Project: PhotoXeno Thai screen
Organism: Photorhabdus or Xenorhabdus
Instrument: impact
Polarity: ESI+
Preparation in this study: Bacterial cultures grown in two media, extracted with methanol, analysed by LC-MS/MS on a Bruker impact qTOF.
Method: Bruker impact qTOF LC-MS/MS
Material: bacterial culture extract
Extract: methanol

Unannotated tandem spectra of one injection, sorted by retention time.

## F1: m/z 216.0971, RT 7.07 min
{"moz": [115.053, 116.059, 127.053, 128.061, 129.068, 130.074, 140.049, 141.069, 142.064, 143.085, 144.087, 152.061, 153.069, 154.066, 155.064, 168.081, 169.088, 170.096, 171.099], "y": [87, 15, 6, 89, 39, 6, 6, 6, 41, 100, 12, 6, 18, 6, 7, 11, 9, 57, 8]}

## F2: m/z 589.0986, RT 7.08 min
{"moz": [102.066, 117.090, 124.080, 131.070, 133.085, 134.089, 144.076, 146.093, 155.099, 166.090, 168.107, 175.096, 177.112, 188.103, 190.120, 199.125, 221.139, 232.130, 243.151, 265.164, 306.110, 309.190], "y": [40, 7, 41, 6, 100, 5, 7, 33, 31, 9, 15, 5, 66, 8, 8, 23, 32, 5, 15, 17, 8, 7]}

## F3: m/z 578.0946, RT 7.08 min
{"moz": [102.066, 117.090, 124.080, 131.069, 133.085, 144.076, 146.093, 155.098, 166.090, 168.107, 177.112, 188.104, 190.119, 199.126, 221.139, 232.129, 243.151, 265.165, 279.842, 296.090, 309.191], "y": [36, 8, 47, 6, 100, 5, 30, 35, 8, 14, 70, 5, 10, 28, 34, 5, 16, 16, 5, 4, 5]}

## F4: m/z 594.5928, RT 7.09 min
{"moz": [102.066, 124.080, 131.069, 133.085, 144.076, 146.093, 155.098, 166.090, 168.107, 175.096, 177.112, 188.103, 190.120, 199.125, 210.117, 221.138, 232.129, 243.151, 254.142, 265.165, 276.156, 309.190], "y": [42, 42, 7, 100, 26, 31, 34, 28, 13, 6, 64, 20, 9, 21, 14, 35, 12, 17, 9, 13, 6, 6]}

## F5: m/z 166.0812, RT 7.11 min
{"moz": [95.050, 95.060, 96.019, 100.940, 103.001, 103.055, 105.051, 108.070, 115.053, 116.060, 117.069, 117.980, 118.987, 120.080, 121.078, 122.083, 128.061, 130.065, 135.097, 149.061, 152.060, 153.066], "y": [13, 12, 11, 14, 14, 25, 14, 14, 28, 14, 27, 19, 16, 100, 30, 34, 31, 16, 12, 19, 28, 14]}

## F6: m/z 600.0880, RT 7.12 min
{"moz": [102.066, 117.090, 124.080, 131.069, 133.085, 134.089, 144.077, 146.093, 155.098, 166.090, 168.107, 177.112, 188.103, 190.120, 199.125, 210.117, 221.138, 232.129, 243.151, 265.164, 279.841, 309.192], "y": [40, 7, 39, 7, 100, 5, 10, 32, 33, 7, 17, 68, 7, 8, 26, 5, 35, 5, 20, 17, 6, 6]}

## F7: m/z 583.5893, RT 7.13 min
{"moz": [102.066, 117.091, 124.080, 133.085, 144.076, 146.094, 155.098, 166.091, 168.107, 177.112, 188.102, 190.120, 199.125, 212.132, 221.138, 232.131, 243.152, 254.144, 265.165, 349.190, 581.322, 581.666], "y": [37, 12, 47, 100, 10, 29, 21, 19, 18, 58, 14, 9, 11, 6, 23, 9, 10, 6, 9, 15, 11, 8]}

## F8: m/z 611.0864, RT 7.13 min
{"moz": [102.066, 117.090, 124.080, 131.070, 133.085, 144.076, 146.093, 155.099, 166.090, 168.107, 175.097, 177.112, 188.102, 190.121, 199.125, 210.116, 221.138, 243.151, 265.165, 279.839, 287.177, 309.191], "y": [39, 7, 43, 5, 100, 10, 36, 36, 9, 19, 5, 70, 9, 8, 29, 6, 36, 19, 17, 6, 5, 8]}

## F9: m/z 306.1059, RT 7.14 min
{"moz": [118.067, 120.080, 121.009, 134.955, 136.974, 144.043, 154.986, 156.083, 167.072, 170.095, 180.080, 184.075, 184.113, 191.086, 203.082, 212.053, 212.106, 229.135, 230.134, 238.122, 243.104, 258.129], "y": [11, 24, 13, 12, 35, 25, 11, 26, 15, 11, 11, 11, 18, 13, 16, 12, 100, 43, 13, 39, 17, 25]}

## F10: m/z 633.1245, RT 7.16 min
{"moz": [102.066, 117.090, 124.080, 131.069, 133.085, 144.076, 146.093, 155.099, 166.090, 168.107, 175.096, 177.112, 188.103, 190.119, 199.125, 210.117, 212.133, 221.139, 243.151, 254.142, 265.164, 309.191], "y": [34, 9, 42, 6, 100, 11, 28, 30, 13, 18, 5, 66, 12, 8, 27, 9, 5, 34, 20, 5, 16, 7]}

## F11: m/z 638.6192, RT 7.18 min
{"moz": [102.066, 117.090, 124.080, 131.069, 133.085, 144.076, 146.093, 155.099, 166.090, 168.107, 177.112, 188.104, 190.120, 199.125, 210.117, 221.138, 232.129, 243.152, 254.142, 265.165, 276.156, 309.190], "y": [33, 10, 43, 7, 100, 17, 29, 28, 24, 17, 67, 21, 8, 25, 14, 34, 14, 14, 8, 15, 6, 7]}

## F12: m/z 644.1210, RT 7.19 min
{"moz": [102.066, 117.090, 124.080, 131.070, 133.085, 134.089, 144.076, 146.093, 155.099, 166.090, 168.107, 177.112, 188.103, 190.120, 199.125, 210.116, 221.138, 232.129, 243.152, 265.165, 309.191, 644.113], "y": [38, 7, 40, 7, 100, 6, 10, 32, 32, 12, 17, 73, 10, 10, 24, 6, 42, 7, 19, 18, 9, 6]}

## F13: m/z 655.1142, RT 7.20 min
{"moz": [102.066, 117.090, 124.080, 131.070, 133.085, 144.076, 146.093, 155.099, 166.090, 168.107, 177.112, 188.103, 190.120, 199.125, 210.116, 221.138, 232.129, 243.151, 254.143, 265.164, 309.190, 655.118], "y": [31, 10, 37, 8, 100, 11, 27, 31, 12, 16, 67, 8, 11, 28, 8, 34, 6, 16, 6, 17, 7, 7]}

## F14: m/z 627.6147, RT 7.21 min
{"moz": [102.066, 117.090, 124.080, 131.071, 133.085, 134.088, 144.076, 146.026, 146.094, 155.098, 166.090, 168.107, 177.112, 188.104, 199.125, 210.118, 221.138, 232.130, 243.150, 254.142, 265.163, 625.351], "y": [36, 9, 37, 8, 100, 9, 29, 7, 25, 29, 18, 13, 70, 23, 18, 8, 31, 17, 12, 7, 15, 9]}

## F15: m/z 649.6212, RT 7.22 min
{"moz": [102.066, 124.080, 131.069, 133.085, 144.076, 146.093, 155.098, 166.090, 168.107, 177.112, 188.103, 190.119, 199.125, 210.117, 221.139, 232.130, 243.151, 254.143, 265.165, 276.155, 309.190, 353.217], "y": [33, 43, 9, 100, 17, 31, 33, 23, 17, 75, 19, 8, 22, 12, 33, 11, 15, 8, 20, 7, 8, 7]}

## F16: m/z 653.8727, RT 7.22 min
{"moz": [102.066, 117.090, 124.080, 131.069, 133.085, 144.076, 146.093, 155.098, 166.090, 168.106, 175.097, 177.112, 178.115, 188.103, 190.121, 199.125, 210.116, 221.138, 243.152, 254.142, 265.165, 309.191], "y": [29, 9, 36, 7, 100, 13, 32, 35, 9, 19, 5, 57, 6, 10, 6, 29, 6, 35, 22, 7, 19, 7]}

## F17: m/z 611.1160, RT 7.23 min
{"moz": [102.066, 113.059, 124.079, 131.069, 133.085, 134.089, 144.076, 146.093, 155.098, 166.090, 168.107, 177.112, 188.104, 190.120, 199.125, 210.115, 221.138, 232.130, 243.152, 254.142, 265.163, 309.189], "y": [51, 9, 35, 15, 100, 8, 14, 50, 44, 13, 22, 70, 23, 16, 24, 13, 33, 14, 12, 12, 9, 7]}

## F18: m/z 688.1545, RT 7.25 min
{"moz": [102.066, 117.090, 124.080, 131.070, 133.085, 144.076, 146.093, 155.099, 166.090, 168.106, 175.096, 177.112, 188.103, 190.120, 199.125, 210.116, 221.139, 232.130, 243.151, 254.143, 265.165, 309.190], "y": [28, 10, 38, 7, 100, 16, 26, 25, 15, 14, 6, 61, 15, 10, 24, 10, 32, 12, 14, 7, 15, 7]}

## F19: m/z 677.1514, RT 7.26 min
{"moz": [102.066, 117.089, 124.080, 131.070, 133.085, 144.077, 146.093, 155.098, 166.090, 168.107, 177.112, 188.103, 190.120, 199.125, 210.115, 221.139, 232.129, 234.091, 243.152, 254.142, 265.164, 309.191], "y": [27, 11, 35, 8, 100, 9, 28, 32, 10, 17, 64, 8, 12, 24, 6, 30, 6, 15, 21, 6, 21, 8]}

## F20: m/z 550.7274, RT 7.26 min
{"moz": [102.066, 117.090, 124.080, 131.069, 133.085, 134.088, 144.076, 146.093, 155.098, 166.090, 168.107, 177.112, 188.103, 190.120, 199.126, 210.116, 212.133, 221.139, 232.130, 243.151, 265.164, 309.191], "y": [47, 7, 57, 6, 100, 6, 11, 42, 34, 13, 18, 67, 8, 11, 28, 6, 4, 32, 5, 16, 14, 6]}

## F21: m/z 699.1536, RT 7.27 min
{"moz": [102.066, 117.090, 124.080, 131.069, 133.085, 144.076, 146.094, 155.098, 166.090, 168.107, 175.096, 177.112, 188.103, 190.121, 199.125, 210.116, 221.138, 232.130, 243.152, 265.165, 309.190, 699.145], "y": [35, 10, 37, 7, 100, 12, 25, 32, 15, 20, 7, 81, 11, 8, 26, 10, 36, 9, 18, 16, 8, 8]}

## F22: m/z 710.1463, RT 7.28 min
{"moz": [102.066, 117.090, 124.080, 131.070, 133.085, 144.076, 146.093, 155.098, 166.091, 168.107, 175.096, 177.112, 188.103, 190.119, 199.126, 210.116, 221.138, 232.130, 243.151, 254.143, 265.165, 710.151], "y": [24, 13, 32, 9, 100, 19, 24, 26, 14, 15, 8, 63, 15, 8, 23, 9, 35, 9, 20, 10, 17, 10]}

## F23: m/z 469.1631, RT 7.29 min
{"moz": [102.066, 105.032, 111.072, 124.080, 125.020, 133.085, 134.089, 144.077, 146.093, 155.098, 177.111, 195.063, 211.058, 281.100, 282.104, 297.095, 298.099, 367.137, 368.137, 383.133, 384.134, 469.168], "y": [39, 3, 4, 23, 6, 35, 3, 3, 6, 7, 9, 18, 16, 50, 5, 27, 3, 27, 4, 16, 3, 100]}

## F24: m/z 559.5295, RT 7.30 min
{"moz": [102.066, 124.080, 133.085, 146.093, 155.098, 166.090, 168.107, 177.112, 199.125, 213.160, 221.138, 243.151, 265.164, 326.244, 327.247, 439.328, 440.331], "y": [15, 17, 29, 12, 11, 4, 7, 21, 8, 6, 9, 4, 4, 100, 20, 26, 6]}

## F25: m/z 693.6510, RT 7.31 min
{"moz": [102.066, 117.089, 124.079, 131.068, 133.085, 144.076, 146.093, 155.099, 166.090, 168.107, 177.112, 188.103, 199.126, 210.116, 221.139, 232.129, 235.793, 243.150, 265.164, 276.155, 309.190, 691.642], "y": [34, 14, 41, 8, 100, 23, 27, 36, 23, 13, 71, 19, 18, 14, 22, 14, 7, 14, 15, 8, 8, 7]}

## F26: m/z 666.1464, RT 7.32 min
{"moz": [102.066, 117.091, 124.080, 133.085, 134.088, 144.076, 146.093, 155.099, 166.090, 168.107, 177.113, 188.104, 190.120, 199.125, 210.115, 212.133, 221.140, 243.150, 254.143, 265.166, 309.191, 663.451], "y": [34, 7, 41, 100, 7, 12, 25, 24, 20, 13, 62, 16, 16, 17, 8, 9, 32, 17, 14, 11, 6, 13]}

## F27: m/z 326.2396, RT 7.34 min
{"moz": [100.075, 105.032, 107.083, 114.089, 116.969, 120.078, 121.009, 130.064, 152.947, 182.060, 185.165, 199.084, 200.106, 201.113, 213.160, 231.070, 232.078, 247.120, 252.156, 253.158, 278.065, 279.073], "y": [13, 11, 11, 13, 15, 13, 15, 21, 12, 11, 26, 10, 69, 11, 20, 100, 42, 14, 47, 12, 11, 11]}

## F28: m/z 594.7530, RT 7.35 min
{"moz": [102.066, 117.090, 124.080, 131.069, 133.085, 134.089, 144.076, 146.093, 155.098, 166.090, 168.107, 175.096, 177.112, 188.103, 190.120, 199.125, 210.116, 212.133, 221.139, 232.129, 243.151, 265.165], "y": [41, 5, 54, 5, 100, 5, 12, 38, 35, 13, 19, 5, 68, 11, 8, 24, 5, 5, 32, 6, 13, 16]}

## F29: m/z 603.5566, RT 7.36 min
{"moz": [102.066, 117.090, 124.080, 131.069, 133.085, 134.088, 144.076, 146.093, 155.098, 166.090, 168.107, 177.112, 188.103, 190.120, 199.125, 210.116, 212.133, 221.138, 232.130, 243.151, 265.164, 309.190], "y": [45, 8, 52, 7, 100, 6, 12, 34, 32, 12, 20, 67, 11, 11, 24, 8, 6, 35, 7, 16, 16, 6]}

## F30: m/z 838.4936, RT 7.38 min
{"moz": [124.081, 133.086, 136.076, 147.076, 155.096, 166.090, 177.111, 210.113, 221.139, 256.163, 310.140, 311.144, 312.067, 323.236, 411.188, 427.157, 584.405, 675.436, 684.443, 765.468, 829.990, 838.499], "y": [6, 11, 6, 32, 4, 5, 6, 3, 5, 4, 20, 4, 3, 3, 4, 7, 3, 4, 3, 3, 3, 100]}
